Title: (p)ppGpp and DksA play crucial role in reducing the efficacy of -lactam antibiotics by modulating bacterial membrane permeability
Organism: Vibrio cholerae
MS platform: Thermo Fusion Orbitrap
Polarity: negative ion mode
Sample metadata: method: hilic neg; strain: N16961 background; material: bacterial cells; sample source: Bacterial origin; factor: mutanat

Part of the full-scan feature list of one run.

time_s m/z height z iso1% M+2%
76 129.092 4.6e4 - - -
76 199.134 1.7e4 - - -
76 164.035 1.3e4 - - -
76 200.093 1.3e4 - - -
76 289.166 7.8e3 - - -
76 158.912 7.6e3 - - -
76 248.973 7.6e3 - - -
76 167.877 7.4e3 - - -
77 728.524 5.9e4 1 49 -
77 99.009 5.9e4 - - -
77 147.012 5.4e4 - - -
77 812.486 4.5e4 1 45 -
77 788.441 3.4e4 1 55 -
77 798.470 2.4e4 - - -
77 700.493 2.3e4 - - -
77 185.118 2.0e4 - - -
77 177.056 1.9e4 - - -
77 246.026 1.4e4 - - -
77 363.203 1.3e4 - - -
77 317.197 1.3e4 - - -
77 259.155 1.1e4 - - -
77 329.234 9.7e3 - - -
77 227.129 8.4e3 - - -
77 201.113 6.5e3 - - -
79 784.454 5.9e4 - - -
79 702.472 5.3e4 1 38 -
79 497.252 4.9e4 - - -
79 179.035 3.9e4 - - -
79 730.503 3.8e4 - - -
79 762.425 3.3e4 - - -
79 429.334 3.2e4 - - -
79 159.103 2.2e4 - - -
79 228.999 1.8e4 - - -
79 199.098 1.2e4 - - -
79 744.483 1.1e4 - - -
79 273.135 1.1e4 - - -
79 173.118 9.9e3 - - -
79 243.124 9.5e3 - - -
79 257.140 8.6e3 - - -
79 702.509 8.2e3 - - -
79 124.040 6.3e3 - - -
79 261.134 6.2e3 - - -
79 141.056 4.6e3 - - -
81 704.488 5.3e4 1 53 -
81 128.017 3.7e4 - - -
81 229.029 3.3e4 - - -
81 475.161 2.5e4 - - -
81 424.247 2.0e4 - - -
81 126.002 1.9e4 - - -
81 634.447 1.5e4 - - -
81 171.030 1.4e4 - - -
81 762.407 1.0e4 - - -
81 127.076 6.6e3 - - -
83 600.390 5.5e4 1 27 36
83 531.255 3.7e4 - - -
83 384.251 3.5e4 - - -
83 398.266 3.5e4 - - -
83 224.166 3.4e4 - - -
83 533.253 3.3e4 1 28 -
83 172.098 2.8e4 - - -
83 83.050 2.5e4 - - -
83 440.242 1.5e4 - - -
83 613.266 1.5e4 - - -
83 314.209 1.1e4 - - -
83 143.978 1.1e4 - - -
83 74.025 6.0e3 - - -
85 232.975 4.5e4 - - -
85 418.171 4.4e4 - - -
85 96.970 4.3e4 - - -
85 420.169 3.8e4 1 24 -
85 514.325 3.7e4 - - -
85 401.241 3.6e4 1 22 -
85 271.167 3.5e4 - - -
85 201.026 2.7e4 - - -
85 142.917 2.4e4 - - -
85 234.976 2.4e4 - - -
85 140.919 2.2e4 - - -
85 511.350 1.7e4 - - -
85 305.087 8.7e3 - - -
85 254.968 7.8e3 - - -
85 391.021 7.4e3 - - -
86 296.082 4.8e4 1 12 -
86 261.138 4.8e4 - - -
86 285.182 4.6e4 1 18 -
86 243.172 4.0e4 1 13 -
86 135.921 3.7e4 - - -
86 342.088 3.5e4 - - -
86 143.915 3.4e4 - - -
86 185.009 2.5e4 - - -
86 99.926 2.2e4 - - -
86 117.056 1.3e4 - - -
86 231.950 1.2e4 - - -
86 95.025 1.1e4 - - -
86 158.995 1.1e4 - - -
86 236.971 9.6e3 - - -
86 206.789 9.4e3 - - -
86 179.870 8.6e3 - - -
86 192.959 8.3e3 - - -
86 316.728 8.2e3 - - -
86 307.085 8.0e3 - - -
